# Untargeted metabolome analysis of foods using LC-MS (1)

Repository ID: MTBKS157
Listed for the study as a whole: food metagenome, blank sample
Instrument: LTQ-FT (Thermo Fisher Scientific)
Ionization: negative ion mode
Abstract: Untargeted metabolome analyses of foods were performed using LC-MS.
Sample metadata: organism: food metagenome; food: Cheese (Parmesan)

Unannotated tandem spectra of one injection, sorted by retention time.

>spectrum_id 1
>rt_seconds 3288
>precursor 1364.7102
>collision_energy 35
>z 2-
m/z        相対強度
=====================
849.4730   29
850.5336   16
995.5377   11
1120.9695  9
1149.5002  13
1150.2921  14
1158.5518  100
1159.1843  21
1327.5935  10
1344.0527  17
1344.7010  12
1347.5150  23
1348.2358  11
1716.9246  12
1717.8480  10
1733.7845  13
1734.7968  16
1844.7858  9
1861.9049  28
1862.8827  47
1863.9147  14
1880.8878  8
END

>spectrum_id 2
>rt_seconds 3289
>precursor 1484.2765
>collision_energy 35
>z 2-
m/z        相対強度
=====================
559.4434   18
863.5619   19
960.4718   66
961.4844   9
1088.5903  10
1106.5686  20
1213.4989  22
1222.3787  100
1343.9167  11
1411.5139  11
1454.0826  14
1454.8994  10
1463.0713  12
1463.8068  23
1466.9760  38
1764.8997  12
1844.8759  25
1845.9489  9
1861.9796  36
1863.1635  15
1989.9177  77
1990.9337  40
END

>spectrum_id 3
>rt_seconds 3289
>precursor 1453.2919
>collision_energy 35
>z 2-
m/z        相対強度
=====================
1216.7083  2
1330.2917  3
1395.8831  3
1423.1454  2
1427.2932  3
1435.7250  100
END

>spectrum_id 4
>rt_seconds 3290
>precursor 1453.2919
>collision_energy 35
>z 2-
m/z        相対強度
=====================
1331.0376  2
1396.6084  3
1424.1541  3
1428.3739  2
1436.6967  100
END

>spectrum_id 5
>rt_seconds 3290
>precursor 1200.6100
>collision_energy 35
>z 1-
m/z        相対強度
=====================
374.2241   4
375.2641   3
392.1979   2
490.3217   2
734.4802   7
735.5059   4
805.4888   2
806.4203   2
821.4819   2
822.4745   9
823.4682   15
824.5188   6
989.6996   3
990.5543   7
1033.7012  7
1034.5386  18
1035.6418  3
1137.5505  4
1181.5731  100
1182.6809  23
END

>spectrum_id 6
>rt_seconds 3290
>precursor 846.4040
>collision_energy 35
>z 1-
m/z        相対強度
=====================
287.1638   2
415.3154   9
487.3849   4
602.4293   11
717.4318   100
784.4561   3
802.4719   4
828.4566   23
END

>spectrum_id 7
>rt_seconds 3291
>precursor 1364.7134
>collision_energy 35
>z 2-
m/z        相対強度
=====================
431.3134   7
752.5807   7
849.5315   32
850.6451   7
995.5551   15
1092.5557  8
1149.4199  19
1158.3018  100
1167.3235  9
1327.1018  10
1327.7717  10
1334.8262  8
1343.9362  21
1347.3335  34
1636.7924  8
1716.7809  16
1733.8861  21
1734.7985  11
1844.8666  10
1861.8539  47
1862.8406  32
1879.9534  10
END

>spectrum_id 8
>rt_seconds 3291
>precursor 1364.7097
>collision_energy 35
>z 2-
m/z        相対強度
=====================
849.4844   36
850.5940   15
866.7619   10
995.5314   12
1149.4353  14
1150.1533  26
1158.1897  28
1158.7948  100
1327.5427  16
1335.3864  13
1344.3901  38
1347.4908  33
1348.1199  12
1637.7863  9
1717.8146  13
1733.6815  13
1734.8064  25
1844.8207  11
1861.8259  26
1862.8431  69
1863.9037  21
1880.9008  10
END

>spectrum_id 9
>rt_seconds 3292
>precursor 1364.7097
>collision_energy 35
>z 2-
m/z        相対強度
=====================
431.2766   7
752.5134   11
849.4857   34
995.5167   12
1092.5632  6
1149.3789  22
1158.1183  100
1167.0758  8
1279.6953  6
1318.5287  8
1327.1577  12
1343.6416  39
1347.0856  23
1347.8396  5
1636.7928  12
1716.8380  21
1733.8270  29
1843.8358  10
1844.8971  6
1861.8552  68
1879.8373  13
1959.6882  6
END

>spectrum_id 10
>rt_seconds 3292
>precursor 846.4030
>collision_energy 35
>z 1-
m/z        相対強度
=====================
287.1866   3
415.4019   11
487.3474   4
558.3122   2
602.3066   10
717.4244   100
784.5323   4
802.4594   8
828.5173   20
END

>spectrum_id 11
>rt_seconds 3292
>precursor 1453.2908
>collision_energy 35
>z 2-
m/z        相対強度
=====================
1396.4509  3
1436.5032  100
END

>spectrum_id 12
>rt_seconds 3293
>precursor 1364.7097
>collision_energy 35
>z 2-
m/z        相対強度
=====================
752.5855   13
849.4706   33
850.5482   17
995.5616   11
1149.9290  27
1150.5559  10
1158.5588  100
1159.2876  46
1327.5935  15
1335.4353  18
1344.1656  20
1344.7764  18
1347.5479  27
1348.3281  25
1717.8696  16
1733.8412  12
1734.7488  22
1735.8163  10
1861.9518  21
1862.9191  65
1863.8645  24
1880.8500  11
END

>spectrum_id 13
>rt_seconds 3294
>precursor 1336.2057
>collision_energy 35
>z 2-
m/z        相対強度
=====================
752.5226   10
849.4846   41
850.5574   8
995.5018   15
1120.9116  20
1121.6338  9
1129.8735  100
1253.9965  19
1306.8630  10
1315.4242  33
1318.5464  26
1319.2480  16
1579.8491  11
1659.7937  14
1660.8126  9
1676.8640  23
1677.9315  13
1787.8573  10
1804.8739  51
1805.8665  35
1822.9066  10
1902.7914  9
END

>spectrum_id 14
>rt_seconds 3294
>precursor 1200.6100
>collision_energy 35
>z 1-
m/z        相対強度
=====================
374.3464   4
375.2707   3
490.2892   2
733.5866   2
734.4271   6
735.4174   7
804.8927   3
805.6849   2
821.4875   2
822.4579   8
823.5130   15
824.6165   5
990.5747   7
1033.5043  5
1034.5106  23
1035.5173  5
1137.6725  3
1181.5765  100
1182.7068  22
END

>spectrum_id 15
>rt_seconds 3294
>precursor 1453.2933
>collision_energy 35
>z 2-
m/z        相対強度
=====================
1385.8258  2
1395.9230  3
1414.7449  2
1423.2875  3
1427.1027  2
1435.9053  100
1973.7257  4
END

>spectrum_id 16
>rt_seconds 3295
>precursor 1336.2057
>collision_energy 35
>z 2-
m/z        相対強度
=====================
752.4888   8
849.5126   34
850.5933   13
995.5741   14
1120.9150  20
1121.6565  9
1129.8835  100
1130.6985  21
1148.4746  9
1253.9071  11
1307.1864  10
1315.5608  25
1318.5875  17
1319.4302  21
1659.9631  12
1660.8488  9
1676.9178  13
1677.8402  13
1787.7985  8
1804.8099  45
1805.8737  38
1806.9059  11
END

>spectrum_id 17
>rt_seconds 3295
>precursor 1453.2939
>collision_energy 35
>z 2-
m/z        相対強度
=====================
1330.7318  3
1396.2188  3
1423.6766  2
1436.3431  100
END

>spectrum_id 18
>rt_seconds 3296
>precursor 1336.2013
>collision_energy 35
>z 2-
m/z        相対強度
=====================
752.4800   9
849.5112   46
995.4503   9
1120.7819  12
1121.4609  10
1129.8025  100
1139.8282  9
1148.5886  7
1253.9236  15
1306.4189  7
1309.8708  9
1315.4257  23
1318.5791  17
1319.3037  16
1579.8263  10
1580.9346  7
1659.7395  13
1676.7742  19
1677.9304  10
1787.9158  9
1804.9900  44
1805.9081  27
END

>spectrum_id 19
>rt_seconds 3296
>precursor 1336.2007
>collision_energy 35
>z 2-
m/z        相対強度
=====================
752.5601   9
849.4792   36
850.5580   16
995.5612   11
1120.9312  13
1121.7079  17
1129.9863  100
1130.7395  21
1254.0193  16
1306.5153  10
1315.4751  25
1316.2891  9
1318.4679  11
1319.4049  30
1659.7997  16
1660.8229  8
1676.7864  20
1677.8888  22
1787.8699  9
1804.8529  38
1805.8430  45
1806.8361  17
END

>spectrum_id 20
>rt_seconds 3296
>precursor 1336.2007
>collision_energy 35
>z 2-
m/z        相対強度
=====================
752.5471   11
849.5350   34
902.0361   9
995.5863   14
1092.5123  8
1120.9171  25
1129.6195  100
1138.5798  5
1139.6536  7
1148.2643  8
1251.3181  8
1253.6874  17
1306.3280  9
1315.2214  27
1318.6602  37
1579.9340  14
1659.8881  19
1676.7086  32
1786.7623  8
1787.7579  6
1804.8488  78
1822.7921  14
END

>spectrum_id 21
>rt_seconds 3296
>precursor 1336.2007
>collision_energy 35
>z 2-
m/z        相対強度
=====================
752.5317   13
849.5034   41
850.5097   32
995.6383   16
1121.3772  25
1122.2681  12
1130.0524  100
1130.8226  80
1139.9799  12
1254.5342  19
1315.9541  42
1319.0264  29
1319.8438  33
1660.7594  17
1661.7856  11
1677.7399  31
1678.7568  18
1787.8480  13
1788.7938  12
1804.8093  21
1805.8387  73
1806.8357  46
END

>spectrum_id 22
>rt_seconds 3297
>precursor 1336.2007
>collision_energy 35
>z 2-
m/z        相対強度
=====================
849.4921   22
850.5674   23
995.5343   10
1121.5687  16
1122.3322  11
1130.5264  100
1131.2688  26
1139.6372  10
1140.5439  8
1254.5536  12
1316.1060  25
1316.8188  11
1319.5703  25
1320.3074  20
1580.8633  9
1660.8102  11
1661.8173  14
1677.8512  11
1678.8427  18
1805.8573  33
1806.7717  50
1807.8038  16
END

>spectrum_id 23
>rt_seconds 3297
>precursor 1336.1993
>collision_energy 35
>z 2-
m/z        相対強度
=====================
752.5419   9
849.4958   35
850.4626   7
995.5457   16
1092.5940  7
1108.9558  7
1120.8834  24
1129.8513  100
1139.8242  7
1253.8906  15
1306.1936  9
1315.4183  25
1318.7954  30
1579.8163  7
1659.7662  17
1660.8405  10
1676.8785  16
1677.8776  8
1787.8297  9
1804.7805  44
1805.9908  31
1822.7516  9
END

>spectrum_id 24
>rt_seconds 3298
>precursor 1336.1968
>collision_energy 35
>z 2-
m/z        相対強度
=====================
849.4712   33
850.5501   18
995.5144   13
1121.6833  16
1129.6039  25
1130.2852  100
1254.0815  12
1306.3187  9
1307.2557  10
1315.8232  26
1319.1334  23
1319.8204  16
1580.8319  9
1659.8311  12
1660.7512  13
1676.9020  14
1677.8173  16
1788.8367  10
1804.7662  21
1805.8414  53
1806.8331  18
1823.8929  11
END

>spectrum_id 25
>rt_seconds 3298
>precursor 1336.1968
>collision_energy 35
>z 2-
m/z        相対強度
=====================
752.5817   13
849.4500   45
995.4420   19
1092.6401  11
1120.9666  30
1129.6169  100
1138.5171  9
1148.2301  15
1253.7257  19
1306.0354  13
1315.1744  28
1318.7637  40
1579.7211  13
1659.0592  9
1659.7906  21
1676.8346  35
1786.8287  12
1787.7385  8
1804.8121  92
1805.7518  8
1822.9408  13
1902.8093  9
END

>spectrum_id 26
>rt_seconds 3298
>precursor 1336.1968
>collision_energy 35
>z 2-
m/z        相対強度
=====================
849.5017   48
850.5328   29
995.5477   14
1121.3152  29
1122.0508  15
1130.0713  100
1130.7673  83
1140.0671  15
1254.0807  14
1254.8966  19
1315.9637  31
1319.0299  23
1319.8618  40
1580.8392  13
1660.7556  19
1676.7860  15
1677.8571  28
1678.8054  12
1787.8093  13
1805.0126  34
1805.8717  53
1806.8759  46
END

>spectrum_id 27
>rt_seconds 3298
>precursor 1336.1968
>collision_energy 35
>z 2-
m/z        相対強度
=====================
849.4835   23
850.4982   26
851.4696   14
1121.4812  11
1122.0979  14
1122.7705  14
1130.5034  100
1131.2378  73
1246.3669  10
1254.9084  18
1316.5537  35
1319.6676  24
1320.3959  25
1661.7728  13
1677.8342  11
1678.7484  17
1679.7839  13
1789.8746  9
1805.8674  32
1806.8373  57
1807.8495  30
1912.5997  17
END

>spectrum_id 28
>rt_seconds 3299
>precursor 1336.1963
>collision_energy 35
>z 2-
m/z        相対強度
=====================
752.6044   11
849.4780   45
977.4719   9
995.6042   15
1092.5596  8
1120.7971  26
1129.6211  100
1139.6248  11
1253.5663  15
1306.2367  12
1315.1251  26
1318.7566  24
1579.8519  13
1659.1321  9
1659.8302  23
1676.8048  30
1786.9425  11
1787.8806  10
1804.8035  83
1805.8167  8
1822.8591  15
1902.6326  10
END

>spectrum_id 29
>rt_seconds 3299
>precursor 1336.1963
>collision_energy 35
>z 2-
m/z        相対強度
=====================
849.5506   28
850.4797   19
995.5529   9
996.6012   11
1121.9163  20
1129.9086  15
1130.5826  100
1131.2644  9
1140.6030  10
1254.5889  17
1316.1504  31
1319.4465  28
1320.2959  14
1660.7885  14
1661.8573  15
1676.9749  9
1677.9674  16
1678.8861  17
1788.9447  9
1804.7894  9
1805.8361  33
1806.8680  48
END

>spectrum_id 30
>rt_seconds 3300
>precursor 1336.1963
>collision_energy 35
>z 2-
m/z        相対強度
=====================
849.4828   22
850.4987   22
851.5616   9
995.5745   9
996.5564   10
1121.5782  12
1122.3328  15
1130.5448  100
1131.2732  27
1254.5514  14
1307.2228  9
1316.3796  26
1319.5525  21
1320.3188  21
1660.8824  11
1677.8306  10
1678.7709  16
1805.2101  13
1805.9921  28
1806.8407  46
1807.8732  17
1824.8524  10
END

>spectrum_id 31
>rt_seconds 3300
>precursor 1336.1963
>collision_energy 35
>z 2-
m/z        相対強度
=====================
849.5079   17
850.5081   21
851.5236   10
996.6683   10
1121.9760  15
1122.7854  16
1130.9639  100
1131.7051  32
1255.0378  13
1307.9377  11
1316.8159  32
1320.0728  28
1320.8899  15
1660.6954  10
1661.8405  12
1662.8428  13
1678.8676  14
1679.7999  14
1805.8414  17
1806.8665  39
1807.8473  36
1808.8590  11
END

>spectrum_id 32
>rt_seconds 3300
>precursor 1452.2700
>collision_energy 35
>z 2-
m/z        相対強度
=====================
735.6859   8
854.1662   26
999.7236   10
1040.8069  18
1193.2072  51
1239.8806  65
1286.7930  60
1310.8174  32
1323.1537  37
1352.8889  19
1374.0072  9
1409.6146  100
1434.9449  100
1876.9167  41
1886.2714  87
END

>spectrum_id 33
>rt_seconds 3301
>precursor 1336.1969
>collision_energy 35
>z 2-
m/z        相対強度
=====================
849.4850   27
850.4727   42
851.5068   24
1121.9143  26
1122.5557  22
1130.4946  55
1131.1229  100
1131.7303  65
1140.8564  16
1255.1499  23
1307.9700  18
1316.9464  39
1320.0338  34
1320.8464  39
1661.7950  19
1678.8224  20
1679.8193  23
1805.7806  27
1806.8414  53
1807.8948  63
1808.8900  26
1985.1042  32
END

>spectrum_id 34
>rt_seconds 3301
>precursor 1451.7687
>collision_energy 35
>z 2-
m/z        相対強度
=====================
1433.8319  3
1964.4808  100
END

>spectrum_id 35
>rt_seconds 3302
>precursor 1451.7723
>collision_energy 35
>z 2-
m/z        相対強度
=====================
1097.7842  29
1130.8385  30
1201.4702  19
1207.8013  4
1214.8774  8
1227.5833  12
1287.0782  20
1336.5430  29
1354.8845  31
1366.8708  15
1407.5782  100
1408.5621  27
1409.8549  8
1410.6608  32
1416.8989  29
1430.1227  51
1434.2941  29
1807.8401  18
1894.2006  7
1956.3363  15
1968.3761  7
1969.0369  6
END

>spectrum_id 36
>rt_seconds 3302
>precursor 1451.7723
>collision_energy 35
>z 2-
m/z        相対強度
=====================
1355.1272  3
1377.2876  2
1395.7941  2
1423.4595  3
1435.7833  100
1437.3783  2
END

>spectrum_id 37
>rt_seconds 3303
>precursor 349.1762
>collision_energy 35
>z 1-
m/z        相対強度
=====================
130.0347   15
146.9609   16
163.9737   100
166.1066   6
183.0838   7
184.0899   16
200.0579   4
201.1317   8
216.1547   2
218.1322   19
233.2590   6
277.1959   5
305.2650   27
END

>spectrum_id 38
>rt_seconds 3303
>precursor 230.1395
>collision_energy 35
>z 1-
m/z        相対強度
=====================
84.9387    15
99.9516    5
115.1347   2
115.9577   37
130.1233   4
168.1090   4
184.1658   2
186.0941   100
212.1098   5
END

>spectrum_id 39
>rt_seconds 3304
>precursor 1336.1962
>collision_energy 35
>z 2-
m/z        相対強度
=====================
849.4548   19
850.5524   22
851.5240   11
996.6115   9
1122.3796  26
1130.5045  35
1131.2832  100
1140.0530  12
1255.2797  17
1316.8787  35
1320.0100  25
1320.6992  29
1581.8805  9
1661.8113  12
1677.7854  12
1678.9797  16
1679.8044  12
1806.0818  27
1806.9147  34
1807.9071  38
1809.0011  10
1824.8923  9
END

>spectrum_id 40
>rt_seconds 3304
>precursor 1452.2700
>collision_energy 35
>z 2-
m/z        相対強度
=====================
733.7715   27
831.3467   42
1092.9160  36
1160.9357  19
1205.6736  100
1210.6021  17
1224.8586  29
1239.7527  30
1296.3018  26
1337.3784  16
1355.2205  59
1391.9132  18
1403.7074  19
1408.0317  27
1410.2567  49
1433.5974  30
1435.0631  100
1817.7023  50
1898.5281  22
1903.2413  57
1971.9818  20
1978.2565  29
END

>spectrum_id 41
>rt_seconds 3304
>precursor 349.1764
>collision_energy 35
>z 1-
m/z        相対強度
=====================
130.0468   16
146.9469   15
163.9771   100
166.0712   5
183.0231   8
184.0330   12
200.0636   4
201.1468   7
218.1378   23
233.2332   7
242.0516   3
260.1408   2
277.2404   5
305.2320   26
END

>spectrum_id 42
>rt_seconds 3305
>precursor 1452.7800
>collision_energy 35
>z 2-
m/z        相対強度
=====================
430.3654   5
487.4771   24
760.4283   17
837.6951   9
1277.6160  23
1286.5881  62
1313.6550  17
1365.6501  39
1398.0784  100
1408.6926  7
1410.1161  28
1424.8210  9
1431.8783  7
1434.4984  47
1435.6722  13
1914.1305  10
1968.7257  14
1969.5082  33
1972.2761  17
END

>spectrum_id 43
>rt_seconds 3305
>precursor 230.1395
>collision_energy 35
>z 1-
m/z        相対強度
=====================
84.9899    11
99.9555    4
116.0017   35
130.0872   7
168.0135   4
184.0612   3
186.0943   100
212.1552   4
END

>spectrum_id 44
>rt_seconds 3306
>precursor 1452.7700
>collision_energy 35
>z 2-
m/z        相対強度
=====================
423.2047   11
718.5924   20
944.2257   36
1102.8147  29
1165.7058  30
1174.8188  20
1189.8221  26
1224.2100  81
1364.8572  39
1408.8729  12
1410.0861  25
1430.6796  100
1434.8339  17
1435.8097  24
1660.4164  42
1808.3331  8
1943.4108  32
1950.8590  16
1968.1560  29
1977.0031  24
1981.2960  15
1999.5061  22
END

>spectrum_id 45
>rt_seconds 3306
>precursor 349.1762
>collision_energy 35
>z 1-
m/z        相対強度
=====================
130.0301   18
147.0249   12
164.0588   100
166.0795   6
182.9975   6
184.0558   13
200.1498   4
201.1879   5
216.2644   3
218.0031   29
233.2140   5
277.1616   4
287.2018   2
305.2989   25
END

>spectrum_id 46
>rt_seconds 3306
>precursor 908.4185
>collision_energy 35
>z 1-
m/z        相対強度
=====================
277.2393   11
387.2706   6
431.3557   9
484.4672   3
537.4172   100
621.3285   3
630.4844   18
650.4647   22
758.3491   3
797.4064   2
802.4438   18
890.3974   5
END

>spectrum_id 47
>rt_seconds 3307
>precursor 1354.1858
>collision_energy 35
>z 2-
m/z        相対強度
=====================
752.4801   31
849.5709   22
978.4742   15
995.5594   54
1033.4398  18
1092.6455  11
1109.2767  12
1148.6349  37
1318.2825  11
1319.0844  18
1324.9661  17
1333.9319  19
1336.8108  48
1337.6729  40
1575.8990  11
1659.7277  13
1677.3574  15
1697.8958  10
1714.7629  100
1843.0092  34
1860.8292  40
1957.6555  14
END

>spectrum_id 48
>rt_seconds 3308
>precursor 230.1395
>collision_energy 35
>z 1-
m/z        相対強度
=====================
84.9054    9
100.0224   3
114.0739   3
115.9273   34
130.0575   12
168.0505   4
184.1732   2
186.0861   100
212.1288   4
END

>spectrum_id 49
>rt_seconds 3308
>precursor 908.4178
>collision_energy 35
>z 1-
m/z        相対強度
=====================
277.1749   10
387.3772   4
431.2761   4
537.2796   100
621.5142   3
630.3940   18
650.4229   19
758.3804   2
802.4539   13
890.4480   5
END

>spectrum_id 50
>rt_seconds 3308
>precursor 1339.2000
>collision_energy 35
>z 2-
m/z        相対強度
=====================
849.4405   10
850.4751   20
851.4835   17
852.4316   10
1122.3701  16
1123.1844  11
1130.9758  43
1131.8016  100
1140.9125  12
1253.2556  9
1255.8889  15
1317.3917  34
1320.5024  19
1321.2999  30
1662.9358  12
1678.7621  9
1679.7992  16
1680.8868  10
1806.9122  20
1807.8531  34
1808.8456  34
1809.8385  15
END

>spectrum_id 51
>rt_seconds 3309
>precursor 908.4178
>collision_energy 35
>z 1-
m/z        相対強度
=====================
277.2264   12
387.3386   5
431.2470   7
537.3221   100
538.4201   37
630.3991   17
631.4021   7
648.3821   2
650.4140   22
651.4178   7
758.5396   2
780.7207   2
797.4773   3
802.4497   10
803.4802   6
890.5316   2
891.5439   4
END

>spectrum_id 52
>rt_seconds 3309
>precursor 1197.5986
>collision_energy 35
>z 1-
m/z        相対強度
=====================
374.2884   8
392.1749   4
489.2527   5
707.3048   3
733.4601   9
803.6403   2
804.5432   2
821.4491   23
822.5192   6
950.6469   2
988.5334   17
1032.5593  30
1135.7207  10
1153.6176  3
1179.5465  100
END

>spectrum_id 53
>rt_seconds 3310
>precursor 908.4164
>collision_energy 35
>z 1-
m/z        相対強度
=====================
277.1939   9
387.3021   5
431.2749   7
537.3239   100
538.4288   3
621.4788   3
630.3350   18
650.3904   18
797.4982   2
802.5347   16
890.4217   5
END

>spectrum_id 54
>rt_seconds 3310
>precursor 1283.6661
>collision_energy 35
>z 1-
m/z        相対強度
=====================
560.4235   3
690.3860   3
721.4647   6
836.4466   6
867.4020   2
1054.5991  10
1062.6140  13
1150.5919  6
1168.5782  100
1265.5337  59
END

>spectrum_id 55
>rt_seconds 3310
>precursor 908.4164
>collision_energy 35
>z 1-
m/z        相対強度
=====================
277.1606   14
278.1988   2
387.3146   7
388.4242   2
431.2899   7
484.3807   3
537.3076   100
538.4105   35
621.2887   2
630.3600   21
631.4022   7
650.3337   25
651.5067   11
758.3952   2
797.4556   2
802.4728   11
803.5600   6
890.4911   5
891.5357   3
END

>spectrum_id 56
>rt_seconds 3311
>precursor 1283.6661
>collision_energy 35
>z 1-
m/z        相対強度
=====================
560.3425   3
690.4147   3
721.4407   6
836.4852   6
837.5975   2
867.3710   2
941.5881   3
1054.4407  8
1055.5729  4
1062.5869  11
1063.5623  7
1150.5344  5
1151.6646  4
1168.6428  100
1169.6003  57
1265.5132  61
1266.5322  40
END

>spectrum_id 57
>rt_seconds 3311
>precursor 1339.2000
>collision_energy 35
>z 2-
m/z        相対強度
=====================
849.6215   13
850.5824   15
851.5254   11
1122.6881  20
1130.7438  10
1131.6753  100
1149.8420  7
1255.5989  11
1308.8459  7
1317.3707  26
1320.6173  25
1321.4354  12
1661.8430  10
1662.8605  9
1678.8406  10
1679.9320  11
1790.0154  7
1806.1404  8
1806.9188  13
1807.8484  31
1808.8583  25
1809.7872  9
END

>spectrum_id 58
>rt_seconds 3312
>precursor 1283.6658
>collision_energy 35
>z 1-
m/z        相対強度
=====================
560.4490   3
690.4539   4
721.5142   7
836.5471   6
867.5771   3
1054.6284  9
1062.5696  13
1150.6639  7
1168.5889  100
1265.5601  57
END

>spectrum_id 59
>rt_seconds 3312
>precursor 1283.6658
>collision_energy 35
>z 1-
m/z        相対強度
=====================
560.4744   4
592.4280   2
690.4071   3
721.4807   6
722.5597   2
836.5049   6
837.5754   2
867.5210   2
941.5685   3
999.7041   2
1054.5579  7
1055.6172  4
1062.6168  12
1063.7026  8
1150.6257  5
1151.6587  5
1168.6458  100
1169.6626  61
1265.5447  61
1266.6348  37
END

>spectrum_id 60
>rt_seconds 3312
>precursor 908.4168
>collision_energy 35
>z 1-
m/z        相対強度
=====================
277.1349   11
387.2604   5
431.3218   5
537.3058   100
538.3207   30
621.2990   3
630.3555   18
631.5075   8
650.3592   19
651.4243   8
758.5247   2
797.5399   3
802.4514   13
803.4412   4
890.4058   4
891.4523   2
END

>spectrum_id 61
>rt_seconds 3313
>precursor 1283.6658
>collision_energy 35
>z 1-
m/z        相対強度
=====================
721.4594   3
722.4835   4
836.5552   3
837.4913   4
1054.6963  2
1055.5980  7
1056.6577  3
1062.7545  4
1063.6404  11
1064.6635  5
1151.6401  6
1169.5354  100
1170.6003  34
1266.5823  67
1267.5793  22
END

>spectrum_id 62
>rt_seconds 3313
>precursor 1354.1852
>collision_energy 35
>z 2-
m/z        相対強度
=====================
752.6893   34
849.5275   62
995.7266   36
1032.4856  14
1139.8334  15
1147.4851  21
1148.4968  95
1243.7219  25
1253.3594  19
1332.9479  22
1334.0931  22
1336.8093  15
1337.6250  33
1579.5616  23
1677.1036  15
1696.7037  37
1714.8173  78
1786.8640  14
1804.5533  15
1832.8124  100
1842.8044  43
1957.9718  28
END

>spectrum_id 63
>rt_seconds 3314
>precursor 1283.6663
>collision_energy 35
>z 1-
m/z        相対強度
=====================
560.5029   4
690.4136   2
721.4419   6
836.4645   6
941.6818   2
1054.5095  9
1062.6791  13
1150.5657  6
1168.6689  100
1265.6279  56
END
